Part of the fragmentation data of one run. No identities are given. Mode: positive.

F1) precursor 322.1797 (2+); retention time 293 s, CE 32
<mz_values>70.0653 84.0447 86.0966 112.0879 128.0709 166.1145 175.1187 222.1238 222.6572 235.1320 243.6429 244.1440 248.6479 269.1248 288.2032 291.6708 300.1848 300.6869</mz_values>
<intensity_values>9 5 8 4 4 9 5 4 14 4 53 12 3 3 3 5 100 30</intensity_values>

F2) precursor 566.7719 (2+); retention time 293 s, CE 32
<mz_values>110.0714 127.0867 141.1026 156.0771 169.0975 186.1238 214.1186 433.7189 434.2263 464.2128 489.2348 489.7325 498.2422 498.7427 558.2631 558.7495 566.7719 973.5024</mz_values>
<intensity_values>10 2 2 4 2 11 5 5 2 2 3 3 42 16 5 2 100 2</intensity_values>

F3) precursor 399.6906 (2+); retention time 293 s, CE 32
<mz_values>70.0651 72.0809 84.0443 102.0550 110.0714 127.0869 141.1030 156.0769 183.1134 186.1237 201.1238 390.6795 391.1816 399.6888 443.2090 492.7393 493.2352 643.2995</mz_values>
<intensity_values>8 40 13 14 100 10 9 42 14 26 12 27 13 79 19 27 10 8</intensity_values>

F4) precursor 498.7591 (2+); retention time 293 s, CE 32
<mz_values>70.0653 72.0809 110.0714 129.1025 156.0770 171.1494 199.1443 201.1247 247.0924 399.6893 449.2247 498.7592 609.8106 661.3132 669.3343 798.3749 799.3691 841.4427</mz_values>
<intensity_values>6 91 30 6 36 49 17 7 7 6 13 100 8 7 9 24 6 6</intensity_values>

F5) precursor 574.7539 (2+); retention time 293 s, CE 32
<mz_values>110.0714 156.0773 338.6527 347.1658 347.6667 359.6634 363.1353 368.1765 368.6767 396.1526 432.6987 497.2219 497.7151 506.2238 506.7267 565.7477 566.2447 574.7548</mz_values>
<intensity_values>21 9 13 36 9 5 5 28 7 6 7 8 5 13 5 10 14 100</intensity_values>

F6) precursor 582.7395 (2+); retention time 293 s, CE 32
<mz_values>110.0715 112.0871 141.1023 156.0769 169.0973 186.1241 214.1189 379.1069 462.2072 505.2041 524.2317 530.7341 531.2393 560.2409 560.7440 573.7399 574.2335 582.7419</mz_values>
<intensity_values>40 18 15 25 14 58 19 15 18 13 14 24 15 18 11 20 20 100</intensity_values>

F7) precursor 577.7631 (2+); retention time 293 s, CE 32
<mz_values>84.0445 84.0810 86.0965 87.0554 101.0709 110.0716 129.1023 132.0768 187.1441 226.0800 243.1078 577.7627 584.5996 584.9289 585.2616 876.3881 876.8887 877.3867</mz_values>
<intensity_values>25 21 43 25 22 46 34 57 48 33 51 100 65 56 32 41 36 20</intensity_values>

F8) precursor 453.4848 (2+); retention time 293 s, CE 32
<mz_values>70.0652 72.0805 84.0446 84.0810 86.0965 100.0760 102.0548 110.0715 129.1024 130.0501 147.0763 156.0778 173.1287 201.1248 273.1173 468.7492 579.7538 580.2429</mz_values>
<intensity_values>26 22 25 18 52 13 13 100 23 17 22 24 69 30 10 19 23 11</intensity_values>

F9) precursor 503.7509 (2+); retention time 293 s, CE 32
<mz_values>70.0653 72.0809 84.0446 100.0758 102.0551 110.0715 156.0770 213.1247 310.1757 407.2249 454.2182 503.7517 679.3082 770.3692 808.3658 851.4118 907.4249 908.4321</mz_values>
<intensity_values>19 100 12 94 18 96 58 16 20 10 25 77 9 10 31 9 31 12</intensity_values>

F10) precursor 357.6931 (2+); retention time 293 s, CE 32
<mz_values>56.3907 70.0287 70.0654 72.0813 84.0819 110.0715 113.8562 116.0714 129.1028 135.0910 187.1114 239.1517 254.2830 400.1248 676.3914</mz_values>
<intensity_values>34 45 41 100 38 38 30 37 86 28 33 45 31 32 37</intensity_values>

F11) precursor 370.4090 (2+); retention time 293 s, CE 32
<mz_values>72.0809 87.0557 110.0716 127.0865 141.1026 152.0708 156.0769 169.0971 186.1241 201.1219 251.1381 335.1710 336.1683 359.5045 390.6854 399.6905 449.2256 449.7244</mz_values>
<intensity_values>100 11 67 24 17 13 47 14 45 14 11 27 19 44 20 33 56 16</intensity_values>

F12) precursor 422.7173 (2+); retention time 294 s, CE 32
<mz_values>70.0652 72.0807 84.0447 84.0810 86.0968 110.0715 112.3846 116.0714 129.1026 136.0768 141.1033 171.1501 182.0841 195.0877 201.1236 290.1617 308.1711 616.3100</mz_values>
<intensity_values>21 41 28 19 28 91 11 17 14 27 14 19 14 88 100 49 70 33</intensity_values>

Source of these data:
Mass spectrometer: Thermo Q Exactive HF-X Orbitrap
Run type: pooled QC
Run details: chromatography: Reversed phase; Acquity UPLC HSS T3 C18 (100 x 2.1mm, 1.8um); material: Seminal plasma
Data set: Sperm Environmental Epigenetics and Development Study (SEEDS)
